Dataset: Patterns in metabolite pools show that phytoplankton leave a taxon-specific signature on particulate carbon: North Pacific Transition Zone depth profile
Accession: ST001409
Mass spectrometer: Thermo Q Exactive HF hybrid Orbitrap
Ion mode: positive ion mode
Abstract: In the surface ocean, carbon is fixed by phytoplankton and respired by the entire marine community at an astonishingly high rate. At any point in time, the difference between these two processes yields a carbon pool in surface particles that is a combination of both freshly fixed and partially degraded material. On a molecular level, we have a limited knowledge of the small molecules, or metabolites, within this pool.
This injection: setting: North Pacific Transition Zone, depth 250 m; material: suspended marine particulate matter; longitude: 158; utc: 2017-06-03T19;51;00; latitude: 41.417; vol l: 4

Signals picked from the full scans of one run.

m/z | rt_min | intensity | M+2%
126.078 | 2.34 | 1.1e5 | -
394.189 | 2.34 | 1.0e5 | -
135.067 | 2.34 | 9.9e4 | -
141.066 | 2.34 | 9.6e4 | -
153.066 | 2.34 | 8.3e4 | -
130.134 | 2.34 | 6.7e4 | -
90.055 | 2.34 | 6.4e4 | -
154.086 | 2.34 | 5.1e4 | -
168.088 | 2.34 | 5.1e4 | -
159.113 | 2.34 | 4.8e4 | -
188.128 | 2.34 | 4.6e4 | -
578.274 | 2.34 | 4.5e4 | -
164.093 | 2.34 | 4.4e4 | -
139.988 | 2.34 | 4.3e4 | -
93.045 | 2.34 | 4.0e4 | -
100.051 | 2.34 | 3.8e4 | -
177.077 | 2.36 | 5.7e4 | -
336.147 | 2.36 | 5.3e4 | -
214.127 | 2.36 | 4.5e4 | -
382.201 | 2.36 | 4.1e4 | -
165.067 | 2.37 | 1.0e5 | -
452.193 | 2.37 | 8.9e4 | -
422.184 | 2.37 | 6.8e4 | -
144.102 | 2.37 | 5.4e4 | -
411.216 | 2.37 | 5.3e4 | -
100.059 | 2.37 | 5.2e4 | -
323.175 | 2.37 | 5.0e4 | -
172.110 | 2.37 | 3.5e4 | -
92.071 | 2.37 | 3.1e4 | -
115.123 | 2.39 | 1.0e5 | -
270.134 | 2.39 | 6.3e4 | -
551.708 | 2.39 | 6.2e4 | -
274.057 | 2.39 | 6.0e4 | -
193.002 | 2.39 | 5.1e4 | -
275.143 | 2.39 | 5.0e4 | -
145.097 | 2.39 | 5.0e4 | -
152.118 | 2.39 | 4.4e4 | -
280.121 | 2.39 | 4.0e4 | -
176.118 | 2.39 | 3.7e4 | -
180.045 | 2.40 | 5.7e4 | -
134.118 | 2.40 | 5.3e4 | -
148.039 | 2.40 | 5.0e4 | -
211.300 | 2.40 | 4.7e4 | -
212.895 | 2.40 | 4.3e4 | -
249.185 | 2.40 | 4.0e4 | -
156.113 | 2.40 | 3.3e4 | -
199.144 | 2.42 | 1.0e5 | -
127.062 | 2.42 | 9.6e4 | -
330.264 | 2.42 | 4.9e4 | -
162.077 | 2.42 | 3.4e4 | -
215.103 | 2.42 | 3.2e4 | -
154.072 | 2.42 | 3.0e4 | -
256.300 | 2.43 | 6.6e4 | -
445.667 | 2.45 | 1.0e5 | -
124.042 | 2.45 | 7.0e4 | -
434.168 | 2.45 | 6.5e4 | -
138.091 | 2.45 | 6.4e4 | -
328.624 | 2.45 | 6.3e4 | -
456.154 | 2.45 | 5.4e4 | -
181.134 | 2.45 | 5.3e4 | -
867.340 | 2.45 | 4.6e4 | -
121.076 | 2.45 | 3.2e4 | -
328.202 | 2.45 | 3.2e4 | -
133.076 | 2.45 | 2.8e4 | -
467.148 | 2.46 | 5.8e4 | -
166.050 | 2.46 | 3.7e4 | -
165.071 | 2.46 | 3.6e4 | -
89.080 | 2.46 | 3.2e4 | -
148.087 | 2.48 | 8.0e4 | -
104.107 | 2.49 | 4.3e4 | -
144.077 | 2.49 | 3.3e4 | -
197.129 | 2.51 | 4.6e4 | -
115.095 | 2.51 | 3.5e4 | -
132.077 | 2.51 | 2.7e4 | -
396.168 | 2.52 | 3.6e4 | -
96.045 | 2.54 | 1.1e5 | -
166.975 | 2.54 | 3.7e4 | -
106.053 | 2.54 | 3.1e4 | -
186.222 | 2.54 | 3.0e4 | -
551.210 | 2.55 | 8.1e4 | -
152.107 | 2.55 | 2.7e4 | -
192.138 | 2.55 | 2.6e4 | -
227.536 | 2.57 | 3.3e4 | -
166.144 | 2.57 | 3.3e4 | -
112.062 | 2.58 | 3.3e4 | -
187.097 | 2.58 | 3.2e4 | -
208.108 | 2.58 | 2.6e4 | -
295.117 | 2.60 | 3.9e4 | -
353.353 | 2.61 | 2.7e4 | -
151.092 | 2.63 | 1.2e5 | -
219.124 | 2.63 | 4.0e4 | -
262.144 | 2.63 | 3.5e4 | -
148.073 | 2.63 | 3.4e4 | -
89.035 | 2.63 | 3.1e4 | -
64.065 | 2.64 | 3.3e4 | -
199.181 | 2.67 | 3.9e4 | -
123.055 | 2.69 | 1.2e5 | -
281.888 | 2.69 | 6.5e4 | -
332.186 | 2.69 | 4.5e4 | -
165.077 | 2.69 | 4.2e4 | -
299.160 | 2.69 | 3.0e4 | -
308.197 | 2.69 | 2.8e4 | -
156.991 | 2.69 | 2.5e4 | -
370.234 | 2.70 | 8.2e4 | -
162.091 | 2.70 | 6.3e4 | -
313.044 | 2.70 | 4.4e4 | -
269.035 | 2.70 | 4.1e4 | -
328.202 | 2.70 | 3.5e4 | -
101.060 | 2.70 | 3.3e4 | -
112.059 | 2.70 | 3.0e4 | -
280.155 | 2.70 | 3.0e4 | -
357.098 | 2.72 | 7.2e4 | -
104.107 | 2.72 | 3.1e4 | -
488.844 | 2.72 | 2.8e4 | -
301.176 | 2.73 | 3.7e4 | -
177.102 | 2.73 | 3.0e4 | -
121.076 | 2.73 | 2.7e4 | -
149.060 | 2.75 | 4.1e4 | -
177.055 | 2.75 | 3.2e4 | -
73.077 | 2.76 | 4.3e4 | -
149.931 | 2.76 | 2.7e4 | -
136.062 | 2.76 | 2.7e4 | -
461.139 | 2.80 | 4.8e4 | -
366.211 | 2.80 | 4.1e4 | -
274.274 | 2.80 | 3.5e4 | -
318.170 | 2.80 | 3.4e4 | -
190.134 | 2.81 | 4.4e4 | -
93.045 | 2.81 | 3.0e4 | -
415.777 | 2.81 | 2.5e4 | -
131.163 | 2.83 | 4.7e4 | -
421.233 | 2.83 | 3.8e4 | -
107.050 | 2.83 | 3.7e4 | -
311.020 | 2.83 | 3.4e4 | -
326.926 | 2.83 | 3.4e4 | -
226.108 | 2.83 | 3.4e4 | -
158.097 | 2.83 | 3.4e4 | -
156.138 | 2.83 | 3.3e4 | -
398.994 | 2.84 | 4.0e4 | -
340.123 | 2.86 | 5.2e4 | -
117.103 | 2.86 | 4.1e4 | -
272.150 | 2.86 | 3.6e4 | -
249.123 | 2.86 | 2.9e4 | -
506.040 | 2.86 | 2.8e4 | -
400.973 | 2.86 | 2.8e4 | -
204.113 | 2.87 | 4.9e4 | -
105.045 | 2.87 | 4.6e4 | -
220.133 | 2.87 | 4.3e4 | -
152.107 | 2.89 | 2.5e4 | -
288.144 | 2.90 | 3.9e4 | -
176.093 | 2.90 | 3.9e4 | -
186.222 | 2.90 | 3.2e4 | -
165.139 | 2.90 | 2.9e4 | -
133.076 | 2.90 | 2.8e4 | -
295.117 | 2.90 | 2.7e4 | -
130.065 | 2.92 | 4.1e4 | -
413.778 | 2.92 | 3.9e4 | -
209.129 | 2.92 | 3.8e4 | -
100.051 | 2.92 | 3.3e4 | -
189.002 | 2.92 | 2.9e4 | -
152.071 | 2.93 | 4.2e4 | -
484.058 | 2.93 | 3.0e4 | -
152.949 | 2.93 | 2.9e4 | -
299.161 | 2.93 | 2.8e4 | -
241.004 | 2.93 | 2.8e4 | -
164.093 | 2.95 | 3.4e4 | -
325.849 | 2.95 | 3.1e4 | -
197.122 | 2.96 | 8.4e4 | -
152.118 | 2.96 | 4.4e4 | -
208.108 | 2.96 | 3.5e4 | -
169.108 | 2.96 | 3.1e4 | -
93.070 | 2.96 | 2.6e4 | -
97.992 | 2.96 | 2.5e4 | -
366.210 | 2.98 | 3.7e4 | -
414.260 | 2.98 | 3.3e4 | -
147.931 | 2.98 | 2.7e4 | -
203.129 | 2.99 | 4.0e4 | -
98.097 | 3.01 | 3.1e4 | -
308.197 | 3.02 | 3.2e4 | -
148.097 | 3.04 | 7.3e4 | -
187.004 | 3.04 | 7.1e4 | -
142.123 | 3.04 | 5.0e4 | -
222.149 | 3.04 | 4.5e4 | -
399.395 | 3.04 | 3.5e4 | -
104.107 | 3.04 | 3.3e4 | -
121.076 | 3.04 | 3.1e4 | -
136.112 | 3.04 | 3.0e4 | -
188.128 | 3.05 | 5.5e4 | -
318.170 | 3.05 | 3.5e4 | -
227.534 | 3.05 | 3.5e4 | -
147.977 | 3.07 | 5.3e4 | -
373.963 | 3.07 | 4.7e4 | -
212.895 | 3.07 | 3.7e4 | -
353.353 | 3.07 | 3.5e4 | -
161.071 | 3.07 | 2.8e4 | -
213.094 | 3.08 | 1.4e5 | -
130.967 | 3.08 | 1.4e5 | -
401.248 | 3.08 | 1.1e5 | -
192.096 | 3.08 | 4.7e4 | -
100.059 | 3.08 | 4.1e4 | -
234.134 | 3.08 | 3.4e4 | -
275.937 | 3.08 | 3.3e4 | -
280.170 | 3.08 | 3.0e4 | -
230.103 | 3.08 | 2.8e4 | -
127.064 | 3.10 | 1.4e5 | -
135.097 | 3.10 | 7.6e4 | -
315.191 | 3.10 | 5.0e4 | -
416.987 | 3.10 | 4.2e4 | -
243.134 | 3.10 | 3.7e4 | -
166.061 | 3.10 | 3.1e4 | -
177.102 | 3.10 | 2.9e4 | -
165.139 | 3.10 | 2.7e4 | -
314.186 | 3.11 | 1.0e5 | -
181.134 | 3.11 | 4.6e4 | -
176.118 | 3.11 | 3.6e4 | -
262.144 | 3.11 | 3.5e4 | -
288.290 | 3.13 | 5.4e4 | -
406.223 | 3.13 | 4.0e4 | -
147.055 | 3.13 | 3.5e4 | -
326.926 | 3.13 | 3.4e4 | -
201.113 | 3.13 | 2.9e4 | -
284.197 | 3.14 | 4.2e4 | -
107.086 | 3.14 | 3.9e4 | -
165.077 | 3.14 | 3.8e4 | -
166.109 | 3.14 | 3.7e4 | -
269.035 | 3.14 | 3.3e4 | -
167.101 | 3.14 | 3.0e4 | -
173.129 | 3.14 | 2.7e4 | -
339.921 | 3.16 | 4.8e4 | -
313.143 | 3.16 | 4.6e4 | -
342.218 | 3.16 | 3.9e4 | -
323.175 | 3.16 | 3.9e4 | -
111.075 | 3.16 | 3.8e4 | -
115.087 | 3.16 | 3.6e4 | -
187.097 | 3.16 | 3.4e4 | -
176.093 | 3.16 | 2.8e4 | -
140.107 | 3.16 | 2.8e4 | -
120.091 | 3.16 | 2.6e4 | -
132.965 | 3.17 | 6.9e4 | -
251.985 | 3.17 | 3.8e4 | -
153.091 | 3.17 | 3.4e4 | -
177.077 | 3.19 | 4.0e4 | -
274.274 | 3.19 | 3.2e4 | -
284.295 | 3.20 | 4.3e4 | -
328.202 | 3.20 | 3.9e4 | -
318.170 | 3.20 | 3.2e4 | -
152.107 | 3.20 | 3.0e4 | -
279.019 | 3.20 | 3.0e4 | -
143.154 | 3.22 | 5.0e4 | -
164.093 | 3.22 | 3.4e4 | -
158.097 | 3.22 | 3.2e4 | -
456.155 | 3.22 | 3.1e4 | -
128.071 | 3.23 | 6.7e4 | -
119.086 | 3.23 | 4.9e4 | -
242.284 | 3.23 | 3.8e4 | -
295.117 | 3.25 | 2.9e4 | -
114.128 | 3.28 | 3.1e4 | -
219.899 | 3.31 | 1.3e5 | -
225.123 | 3.31 | 4.0e4 | -
148.039 | 3.31 | 3.6e4 | -
196.885 | 3.33 | 3.9e4 | -
147.092 | 3.33 | 2.7e4 | -
76.076 | 3.33 | 2.7e4 | -
388.197 | 3.33 | 2.6e4 | -
233.140 | 3.33 | 2.5e4 | -
234.912 | 3.34 | 6.7e4 | -
275.937 | 3.34 | 3.8e4 | -
328.202 | 3.34 | 3.2e4 | -
223.896 | 3.34 | 3.1e4 | -
221.898 | 3.36 | 1.3e5 | -
458.883 | 3.36 | 7.8e4 | -
414.989 | 3.36 | 7.8e4 | -
415.777 | 3.36 | 6.6e4 | -
73.077 | 3.36 | 6.0e4 | -
312.910 | 3.36 | 5.9e4 | -
194.093 | 3.36 | 4.3e4 | -
104.107 | 3.36 | 3.9e4 | -
274.274 | 3.36 | 3.4e4 | -
172.097 | 3.36 | 3.4e4 | -
106.066 | 3.36 | 3.3e4 | -
89.035 | 3.36 | 3.0e4 | -
144.077 | 3.36 | 3.0e4 | -
194.887 | 3.37 | 1.5e5 | -
145.979 | 3.37 | 9.0e4 | -
446.865 | 3.37 | 5.2e4 | -
328.842 | 3.37 | 5.1e4 | -
411.780 | 3.37 | 4.0e4 | -
283.819 | 3.37 | 3.8e4 | -
299.161 | 3.37 | 3.5e4 | -
177.102 | 3.37 | 3.4e4 | -
166.109 | 3.37 | 3.0e4 | -
158.097 | 3.37 | 2.5e4 | -
368.822 | 3.39 | 5.1e4 | -
240.171 | 3.39 | 3.5e4 | -
310.830 | 3.39 | 3.0e4 | -
277.935 | 3.39 | 2.9e4 | -
400.973 | 3.39 | 2.8e4 | -
167.007 | 3.40 | 8.8e4 | -
413.779 | 3.40 | 8.0e4 | -
456.885 | 3.40 | 7.9e4 | -
315.043 | 3.40 | 5.0e4 | -
488.844 | 3.40 | 3.9e4 | -
323.851 | 3.40 | 3.7e4 | -
323.175 | 3.40 | 3.4e4 | -
220.133 | 3.40 | 3.2e4 | -
284.149 | 3.42 | 1.3e5 | -
105.954 | 3.42 | 1.1e5 | -
236.910 | 3.42 | 5.9e4 | -
150.078 | 3.42 | 4.4e4 | -
152.949 | 3.42 | 4.1e4 | -
107.050 | 3.42 | 4.0e4 | -
406.223 | 3.42 | 3.1e4 | -
421.233 | 3.42 | 3.1e4 | -
98.097 | 3.42 | 3.0e4 | -
160.087 | 3.42 | 2.8e4 | -
64.065 | 3.43 | 2.8e4 | -
106.053 | 3.45 | 3.9e4 | -
169.109 | 3.45 | 3.0e4 | -
263.176 | 3.45 | 2.6e4 | -
213.094 | 3.46 | 1.3e5 | -
266.223 | 3.46 | 8.3e4 | -
155.107 | 3.46 | 3.8e4 | -
366.211 | 3.46 | 3.7e4 | -
399.395 | 3.46 | 3.6e4 | -
278.248 | 3.46 | 3.1e4 | -
168.102 | 3.46 | 2.7e4 | -
215.103 | 3.46 | 2.7e4 | -
130.065 | 3.48 | 2.9e4 | -
295.117 | 3.49 | 3.2e4 | -
121.076 | 3.49 | 3.0e4 | -
161.082 | 3.51 | 2.6e4 | -
284.197 | 3.52 | 3.5e4 | -
107.086 | 3.52 | 3.4e4 | -
578.274 | 3.52 | 3.3e4 | -
166.117 | 3.52 | 3.2e4 | -
139.988 | 3.52 | 3.1e4 | -
230.103 | 3.52 | 2.5e4 | -
113.035 | 3.54 | 3.2e4 | -
242.158 | 3.54 | 2.9e4 | -
106.066 | 3.57 | 3.3e4 | -
279.019 | 3.57 | 3.1e4 | -
271.137 | 3.60 | 4.6e4 | -
456.155 | 3.60 | 3.5e4 | -
114.128 | 3.60 | 3.4e4 | -
187.097 | 3.60 | 3.3e4 | -
272.150 | 3.60 | 2.7e4 | -
173.100 | 3.62 | 9.7e4 | -
252.109 | 3.62 | 7.6e4 | -
136.062 | 3.62 | 4.5e4 | -
106.053 | 3.62 | 3.2e4 | -
245.165 | 3.62 | 2.9e4 | -
97.992 | 3.62 | 2.7e4 | -
176.093 | 3.63 | 3.8e4 | -
263.176 | 3.63 | 3.4e4 | -
174.107 | 3.63 | 3.2e4 | -
166.975 | 3.63 | 3.2e4 | -
274.274 | 3.63 | 2.9e4 | -
184.108 | 3.63 | 2.8e4 | -
167.007 | 3.63 | 2.8e4 | -
177.055 | 3.63 | 2.5e4 | -
269.035 | 3.65 | 3.6e4 | -
178.986 | 3.65 | 3.3e4 | -
208.119 | 3.65 | 2.7e4 | -
116.071 | 3.66 | 9.9e4 | -
251.985 | 3.66 | 4.3e4 | -
147.055 | 3.66 | 3.8e4 | -
242.284 | 3.66 | 3.2e4 | -
313.285 | 3.66 | 3.2e4 | -
342.218 | 3.66 | 3.1e4 | -
397.233 | 3.66 | 2.4e4 | -
179.118 | 3.68 | 5.1e4 | -
136.076 | 3.68 | 4.3e4 | -
249.185 | 3.68 | 4.0e4 | -
140.107 | 3.68 | 3.3e4 | -
144.077 | 3.68 | 3.2e4 | -
304.176 | 3.68 | 3.0e4 | -
492.324 | 3.68 | 3.0e4 | -
172.097 | 3.68 | 2.8e4 | -
216.086 | 3.68 | 2.6e4 | -
204.113 | 3.69 | 4.5e4 | -
137.096 | 3.69 | 2.7e4 | -
184.097 | 3.69 | 2.5e4 | -
97.084 | 3.71 | 1.2e5 | -
189.095 | 3.71 | 7.8e4 | -
170.078 | 3.71 | 7.2e4 | -
172.081 | 3.71 | 4.5e4 | -
226.108 | 3.71 | 3.9e4 | -
209.129 | 3.71 | 3.0e4 | -
152.068 | 3.72 | 5.0e4 | -
281.888 | 3.72 | 3.0e4 | -
98.080 | 3.72 | 2.9e4 | -
192.088 | 3.72 | 2.6e4 | -
308.197 | 3.74 | 2.8e4 | -
134.081 | 3.77 | 4.2e4 | -
93.045 | 3.78 | 6.8e4 | -
299.161 | 3.78 | 3.6e4 | -
194.123 | 3.78 | 3.4e4 | -
173.129 | 3.78 | 2.7e4 | -
315.301 | 3.83 | 1.5e5 | -
167.101 | 3.83 | 3.2e4 | -
149.108 | 3.83 | 2.9e4 | -
